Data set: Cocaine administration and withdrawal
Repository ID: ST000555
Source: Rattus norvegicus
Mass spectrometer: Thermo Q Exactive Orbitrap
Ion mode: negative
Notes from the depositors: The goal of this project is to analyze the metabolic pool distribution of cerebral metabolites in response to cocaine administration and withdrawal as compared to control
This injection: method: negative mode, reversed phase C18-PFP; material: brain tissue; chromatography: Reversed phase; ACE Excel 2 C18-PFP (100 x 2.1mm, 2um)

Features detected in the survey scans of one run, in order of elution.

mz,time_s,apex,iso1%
411.2,136,1.4e4,-
900.1,136,9.6e3,-
352.3,136,7.8e3,-
701.6,136,2.4e4,46
443.8,136,9.2e3,-
784.2,137,2.4e4,34
354.2,137,2.2e4,-
516.3,137,2.1e4,33
423.2,137,2.1e4,-
450.3,137,1.6e4,32
553.1,137,7.0e3,54
397.2,137,4.7e4,29
192.1,137,2.2e4,-
396.2,137,1.2e4,-
384.2,137,1.1e4,-
269.2,137,8.8e3,-
493.0,137,7.6e3,-
453.1,137,7.3e3,-
332.2,137,7.0e3,-
216.1,137,6.8e3,-
731.6,137,6.7e3,-
210.1,137,5.9e3,-
388.3,138,1.0e4,-
413.2,138,7.6e3,-
780.4,138,7.1e3,-
425.2,138,7.0e3,-
863.1,138,6.8e3,-
862.3,138,6.3e3,-
234.1,138,6.1e3,-
933.4,138,7.2e3,-
806.1,138,5.8e3,63
299.0,139,1.3e4,19
550.3,139,1.2e4,-
328.2,139,9.0e3,-
511.2,139,8.4e3,31
854.0,139,7.5e3,-
190.1,139,6.9e3,-
358.0,139,1.7e4,-
617.1,139,1.3e4,37
657.9,139,1.3e4,39
831.1,139,1.1e4,-
717.1,139,1.1e4,33
538.1,139,1.1e4,34
253.1,139,9.8e3,-
506.2,139,9.4e3,-
258.1,140,3.8e4,16
233.1,140,2.0e4,-
608.3,140,1.1e4,-
244.1,140,7.7e3,26
376.2,140,6.1e3,-
265.2,140,1.1e4,-
149.0,140,5.9e3,-
221.1,141,6.0e3,-
477.2,141,2.4e4,30
395.1,141,1.1e4,-
666.1,141,6.9e3,-
122.0,142,4.4e4,-
649.3,142,7.6e3,-
248.0,142,1.7e4,-
204.1,142,9.3e3,-
310.1,142,7.5e3,-
417.1,142,7.3e3,-
330.2,142,6.5e3,-
972.1,142,6.4e3,-
272.1,142,1.1e4,18
468.1,142,1.1e4,-
394.1,142,9.8e3,-
802.1,142,7.2e3,-
706.8,142,6.7e3,-
668.2,142,6.6e3,-
326.1,143,1.2e4,-
325.1,143,1.1e4,-
383.3,143,8.4e3,-
708.3,143,8.1e3,-
745.1,143,7.3e3,40
269.2,143,3.7e4,13
444.1,143,3.3e4,42
648.2,143,1.4e4,-
376.2,143,8.8e3,-
794.2,143,8.2e3,-
801.5,143,7.4e3,-
744.3,143,6.4e3,-
466.2,143,5.8e3,-
458.1,144,1.4e4,29
812.7,144,8.8e3,-
624.3,144,8.5e3,41
852.3,144,2.8e4,46
368.2,144,1.6e4,35
463.3,144,9.2e3,-
572.2,144,8.2e3,-
668.9,144,7.3e3,-
322.2,145,4.5e4,15
260.1,145,2.8e4,-
370.2,145,1.9e4,25
509.1,145,6.4e3,-
726.0,145,6.6e3,-
922.9,145,6.3e3,-
373.1,146,2.2e4,-
288.2,146,2.2e4,19
224.0,146,1.8e4,-
